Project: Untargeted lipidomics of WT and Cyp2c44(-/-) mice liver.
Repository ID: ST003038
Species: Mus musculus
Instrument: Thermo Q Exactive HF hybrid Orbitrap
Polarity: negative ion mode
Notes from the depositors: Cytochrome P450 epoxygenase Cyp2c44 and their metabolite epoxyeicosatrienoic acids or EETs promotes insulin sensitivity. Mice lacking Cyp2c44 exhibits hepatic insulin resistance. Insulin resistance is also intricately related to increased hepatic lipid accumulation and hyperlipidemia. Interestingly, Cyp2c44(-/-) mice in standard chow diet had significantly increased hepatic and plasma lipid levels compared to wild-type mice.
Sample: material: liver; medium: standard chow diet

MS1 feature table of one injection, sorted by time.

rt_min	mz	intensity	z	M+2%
5.90	375.2034	3.4e5	-	-
5.90	581.4064	3.3e5	-	-
5.90	301.0939	3.3e5	-	-
5.90	445.2453	3.3e5	-	-
5.90	391.1988	3.3e5	-	-
5.90	429.2137	3.2e5	-	-
5.90	614.3464	3.2e5	-	-
5.90	475.2193	3.2e5	-	-
5.90	535.4010	3.1e5	-	-
5.90	363.1675	3.1e5	-	-
5.90	627.4473	3.1e5	-	-
5.90	445.2086	3.1e5	-	-
5.90	241.1085	3.1e5	-	-
5.90	412.3523	3.1e5	-	-
5.90	461.2041	3.0e5	-	-
5.90	297.1353	3.0e5	-	-
5.90	385.2966	3.0e5	-	-
5.90	213.0175	2.9e5	-	-
5.90	357.1926	2.9e5	-	-
5.90	289.0937	2.9e5	-	-
5.90	285.1348	2.9e5	-	-
5.90	315.1820	2.9e5	-	-
5.90	447.1885	2.9e5	-	-
5.90	521.3858	2.9e5	-	-
5.90	303.1458	2.8e5	-	-
5.90	405.1779	2.8e5	-	-
5.90	287.1507	2.8e5	-	-
5.90	375.1490	2.8e5	-	-
5.90	353.3069	2.8e5	-	-
5.90	341.2705	2.8e5	-	-
5.90	613.4318	2.8e5	-	-
5.90	393.1384	2.7e5	-	-
5.90	328.2345	2.7e5	-	-
5.90	473.2399	2.7e5	-	-
5.90	283.1555	2.6e5	-	-
5.90	491.3749	2.6e5	-	-
5.90	557.4066	2.6e5	-	-
5.90	584.4248	2.5e5	-	-
5.90	285.2077	2.5e5	-	-
5.90	341.1613	2.5e5	-	-
5.90	275.1505	2.5e5	-	-
5.90	405.2140	2.5e5	-	-
5.90	455.3390	2.4e5	-	-
5.90	463.2199	2.4e5	-	-
5.90	505.2663	2.4e5	-	-
5.90	311.1513	2.4e5	-	-
5.90	401.2186	2.4e5	-	-
5.90	489.2349	2.4e5	-	-
5.90	519.2458	2.4e5	-	-
5.90	325.1305	2.4e5	-	-
5.90	215.0566	2.4e5	-	-
5.90	543.4277	2.3e5	-	-
5.90	319.1407	2.3e5	-	-
5.90	345.1200	2.3e5	-	-
5.90	415.2350	2.3e5	-	-
5.90	247.1190	2.2e5	-	-
5.90	715.3680	2.2e5	-	-
5.90	499.4018	2.2e5	-	-
5.90	371.2810	2.2e5	-	-
5.90	255.1241	2.2e5	-	-
5.90	389.2199	2.1e5	-	-
5.90	389.1468	2.1e5	-	-
5.90	369.1565	2.1e5	-	-
5.90	291.1456	2.1e5	-	-
5.90	327.1821	2.1e5	-	-
5.90	626.4719	2.0e5	-	-
5.90	353.2709	2.0e5	-	-
5.90	243.1603	2.0e5	-	-
5.90	285.1713	2.0e5	-	-
5.90	357.1203	2.0e5	-	-
5.90	355.1771	2.0e5	-	-
5.90	709.4901	2.0e5	-	-
5.90	713.5210	2.0e5	-	-
5.90	371.1358	1.9e5	-	-
5.90	457.2087	1.9e5	-	-
5.90	311.1149	1.9e5	-	-
5.90	538.4202	1.9e5	-	-
5.90	343.2132	1.8e5	-	-
5.90	357.2290	1.8e5	-	-
5.92	415.2710	1.3e6	-	-
5.92	347.2600	1.3e6	-	-
5.92	462.2998	1.2e6	-	-
5.92	439.3436	1.2e6	1	-
5.92	523.4011	1.0e6	1	-
5.92	283.1920	9.6e5	1	-
5.92	580.3622	8.2e5	1	-
5.92	397.2602	6.6e5	-	-
5.92	465.3955	5.8e5	-	-
5.92	313.2394	5.1e5	-	-
5.92	271.1190	4.9e5	-	-
5.92	275.1140	4.4e5	-	-
5.92	214.9694	4.2e5	-	-
5.92	435.3484	4.2e5	-	-
5.92	604.3621	3.6e5	-	-
5.92	609.4378	3.4e5	-	-
5.92	757.4146	3.0e5	-	-
5.92	792.4684	2.9e5	-	-
5.92	471.3702	2.9e5	-	-
5.92	385.1878	2.8e5	-	-
5.92	217.0720	2.7e5	-	-
5.92	679.4790	2.4e5	-	-
5.92	325.2756	2.4e5	-	-
5.92	529.4121	2.3e5	-	-
5.92	365.1374	2.3e5	-	-
5.92	269.1763	2.2e5	-	-
5.92	325.2395	2.2e5	-	-
5.92	642.4659	2.1e5	-	-
5.92	657.4569	1.9e5	-	-
5.92	613.4668	1.9e5	-	-
5.92	305.1248	1.7e5	-	-
5.92	657.4939	1.7e5	-	-
5.92	665.4634	1.7e5	-	-
5.92	523.4358	1.7e5	-	-
5.92	457.3189	1.7e5	-	-
5.92	297.1720	1.6e5	-	-
5.92	978.5209	1.6e5	-	-
5.92	755.5313	1.6e5	-	-
5.92	373.2241	1.5e5	-	-
5.92	233.1034	1.5e5	-	-
5.94	367.3225	4.9e5	-	-
5.94	628.3624	3.0e5	-	-
5.94	550.3163	2.3e5	-	-
5.96	716.4150	2.2e5	-	-
5.98	621.3347	1.1e6	1	-
5.98	335.2181	9.4e5	-	-
5.98	416.2854	7.6e5	-	-
5.98	343.2497	5.8e5	-	-
6.00	399.2548	1.2e6	-	-
6.00	387.2763	7.8e5	-	-
6.00	343.2861	4.4e5	-	-
6.00	503.3521	3.2e5	-	-
6.00	530.3706	2.6e5	-	-
6.00	248.9608	2.4e5	-	-
6.00	223.1345	1.3e5	-	-
6.01	489.3078	1.1e6	-	-
6.01	275.0865	1.0e6	-	-
6.01	259.0913	8.1e5	-	-
6.01	303.0818	6.5e5	-	-
6.01	464.3150	6.1e5	-	-
6.01	473.3402	1.3e5	-	-
6.07	415.1595	6.3e5	-	-
6.07	694.4311	5.6e5	-	-
6.07	472.3647	4.7e5	-	-
6.07	436.2884	3.8e5	-	-
6.09	387.2759	1.4e6	-	-
6.09	425.3285	1.2e6	-	-
6.09	492.3104	1.2e6	1	-
6.09	858.4782	1.1e6	1	-
6.09	265.1482	9.7e5	-	-
6.09	299.2598	9.4e5	-	-
6.09	479.3748	8.4e5	-	-
6.09	704.4152	7.1e5	-	-
6.09	559.3428	6.1e5	-	-
6.09	618.3422	5.7e5	-	-
6.09	739.3677	5.6e5	-	-
6.09	507.4059	5.5e5	1	-
6.09	637.4685	5.4e5	-	-
6.09	535.4013	4.7e5	-	-
6.09	415.2711	4.6e5	-	-
6.09	842.4831	3.8e5	-	-
6.09	563.4317	3.6e5	-	-
6.09	405.1776	3.2e5	-	-
6.09	916.4842	3.2e5	-	-
6.09	699.5052	3.1e5	-	-
6.09	669.4943	3.0e5	-	-
6.09	711.5052	3.0e5	-	-
6.09	892.4813	2.9e5	-	-
6.09	550.4196	2.7e5	-	-
6.09	513.3808	2.5e5	-	-
6.09	693.4945	2.5e5	-	-
6.09	570.4457	2.2e5	-	-
6.11	326.7637	9.5e5	-	-
6.11	730.4310	9.1e5	-	-
6.11	329.7196	8.0e5	-	-
6.11	300.9656	7.9e5	-	-
6.11	725.3883	7.3e5	-	-
6.11	311.1697	6.4e5	-	-
6.11	411.1952	6.0e5	-	-
6.11	325.1852	5.1e5	-	-
6.11	389.1825	4.8e5	-	-
6.11	642.3785	4.6e5	-	-
6.11	413.2914	4.5e5	-	-
6.11	524.4044	3.9e5	-	-
6.11	490.0713	3.4e5	-	-
6.11	628.3611	3.4e5	-	-
6.11	891.4716	3.2e5	-	-
6.11	463.2082	3.2e5	-	-
6.11	612.4574	3.1e5	-	-
6.11	590.4460	3.0e5	-	-
6.11	621.4381	2.7e5	-	-
6.11	511.3653	2.3e5	-	-
6.12	514.1664	1.0e6	-	-
6.12	409.2628	9.5e5	-	-
6.12	950.4888	7.3e5	1	-
6.12	419.1929	5.7e5	-	-
6.12	918.4981	4.8e5	1	-
6.12	433.2088	4.8e5	-	-
6.12	488.0747	4.8e5	-	-
6.12	445.2086	4.3e5	-	-
6.12	922.4575	4.2e5	-	-
